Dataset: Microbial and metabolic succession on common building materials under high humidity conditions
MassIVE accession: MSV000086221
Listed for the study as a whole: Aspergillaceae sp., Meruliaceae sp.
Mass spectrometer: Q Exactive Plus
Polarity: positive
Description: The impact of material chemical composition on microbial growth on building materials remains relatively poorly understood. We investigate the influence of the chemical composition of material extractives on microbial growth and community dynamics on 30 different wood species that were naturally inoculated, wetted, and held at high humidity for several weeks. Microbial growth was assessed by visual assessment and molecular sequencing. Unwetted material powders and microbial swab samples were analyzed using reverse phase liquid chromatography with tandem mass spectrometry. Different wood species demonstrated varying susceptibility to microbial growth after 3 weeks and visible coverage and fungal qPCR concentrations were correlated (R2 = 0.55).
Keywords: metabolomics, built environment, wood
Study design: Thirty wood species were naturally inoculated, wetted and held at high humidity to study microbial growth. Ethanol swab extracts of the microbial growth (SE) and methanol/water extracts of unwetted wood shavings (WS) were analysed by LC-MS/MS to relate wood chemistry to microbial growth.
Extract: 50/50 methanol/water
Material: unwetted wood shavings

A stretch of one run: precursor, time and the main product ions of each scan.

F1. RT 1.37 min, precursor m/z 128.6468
# +++ [40-100%]
84.0807
# + [0-10%]
83.0601, 85.0278, 87.9703, 116.1452

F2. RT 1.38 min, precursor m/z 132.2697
# +++ [40-100%]
84.0807
# ++ [10-40%]
85.0839, 86.0872
# + [0-10%]
81.8751, 81.8826, 86.0597, 86.0811, 86.0960, 86.8723, 125.0128

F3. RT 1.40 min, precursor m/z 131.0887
# +++ [40-100%]
84.0806
# ++ [10-40%]
85.0839
# + [0-10%]
82.0650, 131.0896

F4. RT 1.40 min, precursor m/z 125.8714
# +++ [40-100%]
82.0651, 107.9839, 109.1011

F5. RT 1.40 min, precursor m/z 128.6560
# +++ [40-100%]
84.0807
# + [0-10%]
54.0854, 82.0649, 83.0600, 100.0753

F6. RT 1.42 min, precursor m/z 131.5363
# +++ [40-100%]
85.0839
# ++ [10-40%]
84.0806
# + [0-10%]
79.9880, 79.9928, 81.8763, 81.8811, 82.1115, 82.1166, 86.0873, 126.8296

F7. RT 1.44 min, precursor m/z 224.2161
# +++ [40-100%]
149.0232
# ++ [10-40%]
150.0265, 208.0606
# + [0-10%]
52.9394, 52.9953, 53.0169, 64.0012, 69.0333, 73.0646, 81.0334, 83.0490, 85.0282, 97.9690, 113.9634, 117.8431, 120.0813, 137.9642, 139.0382, 141.9587, 146.0599, 146.0815, 153.8605, 163.0865, 168.0655, 174.0552, 177.0551, 178.0493, 179.0819, 180.0656, 184.0604, 189.0655, 190.0499, 196.0607

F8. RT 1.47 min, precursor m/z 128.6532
# +++ [40-100%]
84.0806
# + [0-10%]
63.9385, 70.8985, 72.0729, 73.8882, 77.0711, 79.0756, 79.0795, 81.8811, 82.0645, 87.9528, 97.0129, 118.0352, 120.0315

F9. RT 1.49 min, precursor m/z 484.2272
# +++ [40-100%]
202.0859, 306.1324
# ++ [10-40%]
160.0754, 204.9094, 219.1134, 226.0861, 272.7534, 276.1229, 286.3489, 295.9950, 300.9892, 316.8008, 323.1590, 328.8838
# + [0-10%]
162.0621, 172.0751, 207.7804, 222.8185, 240.8864, 252.1460, 258.1138, 260.1034, 264.2138, 271.7173, 281.7148, 294.1334, 301.0259, 307.1363, 311.3712, 312.1713, 328.0401, 333.8778, 334.7409, 346.0433, 386.7832, 401.9890

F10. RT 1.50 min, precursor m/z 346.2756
# +++ [40-100%]
75.0259, 286.2181
# ++ [10-40%]
117.0729, 160.0756, 304.2287
# + [0-10%]
56.0496, 71.9645, 71.9706, 76.0254, 76.9578, 84.0806, 89.0415, 93.0366, 93.8761, 128.0704, 130.0865, 171.0766, 197.0558, 208.1728, 211.2277, 214.2383, 218.1019, 230.2115, 237.2820, 242.2307, 255.9209, 259.9443, 264.0601, 268.2784, 277.0171, 286.2465, 287.2227, 290.9924, 311.2367

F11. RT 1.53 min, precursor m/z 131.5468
# +++ [40-100%]
85.0839
# ++ [10-40%]
84.0806
# + [0-10%]
86.0873, 86.0962

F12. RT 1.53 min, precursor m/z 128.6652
# +++ [40-100%]
84.0807
# + [0-10%]
55.0544, 69.0699, 71.0491, 82.0651, 83.0602, 83.0854, 85.0283, 100.0756, 110.0598

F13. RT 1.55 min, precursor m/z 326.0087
# +++ [40-100%]
160.0753, 204.0918, 308.1384
# ++ [10-40%]
158.1317, 161.0790, 162.0543, 162.0823, 202.0871, 203.0890, 296.1385, 302.9255, 302.9666, 318.9069
# + [0-10%]
156.2027, 158.1172, 162.0686, 164.0792, 166.1424, 172.0746, 173.0796, 174.0806, 175.0943, 205.9188, 206.9448, 206.9634, 209.8692, 228.0920, 260.1183, 272.1179, 278.1290, 297.8680, 297.9049, 308.1085, 308.1692, 309.1412, 320.8398

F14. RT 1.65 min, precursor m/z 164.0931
# +++ [40-100%]
69.0333, 85.0279, 88.9122, 134.0960

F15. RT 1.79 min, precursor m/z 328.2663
# +++ [40-100%]
75.0259, 160.0754
# ++ [10-40%]
98.9840, 158.1212, 158.1339, 161.0787, 162.0529, 162.0659
# + [0-10%]
71.9691, 73.8983, 84.9028, 87.1135, 98.0325, 98.0380, 99.9435, 99.9492, 113.9633, 122.9223, 147.1597, 148.9059, 164.0750, 164.0870, 181.9892, 199.0709, 226.0315, 266.2114, 294.8944

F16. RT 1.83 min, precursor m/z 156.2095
# +++ [40-100%]
68.9970, 111.0075, 139.0023
# ++ [10-40%]
67.8986, 109.8838, 112.1480, 135.8775
# + [0-10%]
67.8956, 69.0696, 81.0696, 93.0695, 97.0644, 109.8759, 115.9637, 116.9057, 118.1440, 123.0314, 127.1036, 129.9308, 132.8548, 139.1113, 143.9000, 149.0601, 150.8452

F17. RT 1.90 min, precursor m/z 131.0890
# +++ [40-100%]
84.0806
# ++ [10-40%]
85.0838
# + [0-10%]
84.0446, 131.0895

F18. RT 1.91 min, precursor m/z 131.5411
# +++ [40-100%]
85.0839
# ++ [10-40%]
84.0807
# + [0-10%]
72.9370, 75.0260, 86.0872, 113.9636

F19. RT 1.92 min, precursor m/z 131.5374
# +++ [40-100%]
85.0839
# ++ [10-40%]
84.0806
# + [0-10%]
72.9370, 75.0259, 86.0872, 113.9634

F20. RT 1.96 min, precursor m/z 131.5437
# +++ [40-100%]
85.0840
# ++ [10-40%]
84.0807
# + [0-10%]
72.9371, 75.0260, 86.0871, 113.9636

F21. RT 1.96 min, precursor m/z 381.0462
# +++ [40-100%]
189.0204, 207.0311
# ++ [10-40%]
130.9786, 160.0755, 187.0050
# + [0-10%]
105.0614, 130.0860, 144.9943, 146.9735, 172.0181, 172.0758, 188.0074, 188.0234, 190.0235, 201.1009, 202.0849, 204.0645, 205.0168, 277.0367, 306.1370

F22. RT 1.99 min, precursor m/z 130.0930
# +++ [40-100%]
84.0806
# + [0-10%]
77.0623, 79.0716, 79.0760, 81.8752, 81.8810, 85.0838, 87.9530, 92.9601, 118.0300, 121.8475, 121.8567, 125.8627, 125.8733

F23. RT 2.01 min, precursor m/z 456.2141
# +++ [40-100%]
293.0914
# ++ [10-40%]
288.2807, 298.0251, 303.0667
# + [0-10%]
160.0753, 221.8155, 225.0446, 231.7385, 235.2104, 238.7365, 238.7604, 246.0558, 246.0820, 249.8553, 253.7454, 261.7718, 265.9134, 265.9425, 270.1537, 270.1844, 276.0651, 279.0089, 288.2498, 288.3109, 289.2585, 294.0952, 297.9961, 299.0528, 303.1069, 308.2829, 319.0460, 319.0853, 324.6778, 336.3588, 382.4381, 405.1917

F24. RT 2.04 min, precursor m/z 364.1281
# +++ [40-100%]
160.0759, 203.0806
# ++ [10-40%]
130.0860, 146.0597, 173.0488, 191.0589
# + [0-10%]
84.0452, 99.0438, 106.8894, 133.1419, 144.0804, 176.8994, 182.2205, 245.0566, 293.0920, 314.7079, 320.2541

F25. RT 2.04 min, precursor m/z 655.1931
# +++ [40-100%]
315.0966, 333.1073
# ++ [10-40%]
253.0975, 293.0925
# + [0-10%]
71.0127, 71.0490, 85.0227, 85.0283, 97.0281, 106.8704, 111.0444, 113.9291, 155.9242, 160.0757, 229.0955, 334.1110, 636.0709

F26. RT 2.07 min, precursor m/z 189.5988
# +++ [40-100%]
160.0759
# ++ [10-40%]
144.1024
# + [0-10%]
57.8929, 63.9644, 64.0639, 84.9596, 93.0711, 123.1283

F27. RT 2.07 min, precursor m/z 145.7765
# +++ [40-100%]
100.0755
# ++ [10-40%]
82.0649, 118.0729, 144.0765

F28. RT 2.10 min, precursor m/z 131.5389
# +++ [40-100%]
85.0840
# ++ [10-40%]
84.0807
# + [0-10%]
72.9369, 75.0260, 85.0281, 86.0872, 113.9636

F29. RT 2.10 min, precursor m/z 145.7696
# +++ [40-100%]
100.0756, 136.9587, 140.1214
# ++ [10-40%]
99.1135, 101.0514, 101.0576, 118.0730, 120.0336, 123.9622, 128.0781, 130.9371, 133.9014, 133.9105

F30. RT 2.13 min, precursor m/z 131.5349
# +++ [40-100%]
85.0839
# ++ [10-40%]
84.0807
# + [0-10%]
72.9370, 73.0646, 75.0259, 85.0282, 86.0872, 113.9635, 117.0571

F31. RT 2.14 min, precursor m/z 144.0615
# +++ [40-100%]
117.0696, 139.1750
# ++ [10-40%]
130.0707, 130.0821, 132.9970, 133.0076, 133.0210, 136.0233, 136.0327, 136.0501, 139.1535, 139.1624
# + [0-10%]
125.8457, 125.8556

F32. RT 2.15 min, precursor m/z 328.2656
# +++ [40-100%]
75.0260, 98.9841, 280.0974
# ++ [10-40%]
97.0999, 98.0337, 144.0811, 146.0597, 160.0758, 226.8428, 262.7880, 294.1128
# + [0-10%]
53.0817, 53.9878, 55.0094, 99.9477, 244.9839

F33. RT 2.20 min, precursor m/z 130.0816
# +++ [40-100%]
84.0806
# + [0-10%]
79.0729, 79.0780, 81.8751, 81.8807, 85.0838, 125.8622, 125.8728

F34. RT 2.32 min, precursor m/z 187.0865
# +++ [40-100%]
187.0863
# ++ [10-40%]
182.2134
# + [0-10%]
170.8070, 170.8197, 170.8371, 172.9976, 173.0111, 173.0310, 179.8300, 179.8431, 179.8611, 182.1840

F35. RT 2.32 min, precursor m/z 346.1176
# +++ [40-100%]
346.1174
# ++ [10-40%]
75.0259, 209.0706, 286.2190, 318.1230
# + [0-10%]
89.0414, 93.0364, 98.9840, 110.0595, 117.0727, 210.0759, 211.0860, 230.2112, 242.2288, 301.0954, 304.2293, 319.1258, 328.1072, 343.0026

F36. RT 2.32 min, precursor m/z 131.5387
# +++ [40-100%]
85.0840
# ++ [10-40%]
84.0807
# + [0-10%]
72.9371, 73.0646, 75.0259, 86.0873, 113.9636, 115.9641

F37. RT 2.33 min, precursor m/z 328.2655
# +++ [40-100%]
75.0260, 98.9839
# ++ [10-40%]
160.0759, 298.1076, 299.1125
# + [0-10%]
98.0348, 99.9466, 100.9270, 113.9636, 117.0726, 209.1162, 245.2426, 306.7984

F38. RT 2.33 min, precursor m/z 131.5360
# +++ [40-100%]
85.0839
# ++ [10-40%]
84.0807
# + [0-10%]
72.9370, 75.0261, 77.9493, 79.9914, 82.1137, 86.0872, 87.9508, 89.0240, 94.1272, 113.9633, 120.1635, 124.0995

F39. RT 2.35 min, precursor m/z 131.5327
# +++ [40-100%]
85.0839
# ++ [10-40%]
84.0807
# + [0-10%]
72.9371, 75.0260, 79.9841, 79.9901, 81.8784, 82.1111, 82.1163, 86.0873, 113.9635, 120.1558, 124.0897

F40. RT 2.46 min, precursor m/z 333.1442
# +++ [40-100%]
201.9559, 333.1417
# ++ [10-40%]
145.9658, 149.0594, 160.0755, 187.0866, 213.0649, 259.1080, 315.0966
# + [0-10%]
79.9824, 92.0364, 104.1250, 147.0439, 159.9704, 162.0104, 178.1436, 245.1504, 269.1936, 281.0682, 282.7519
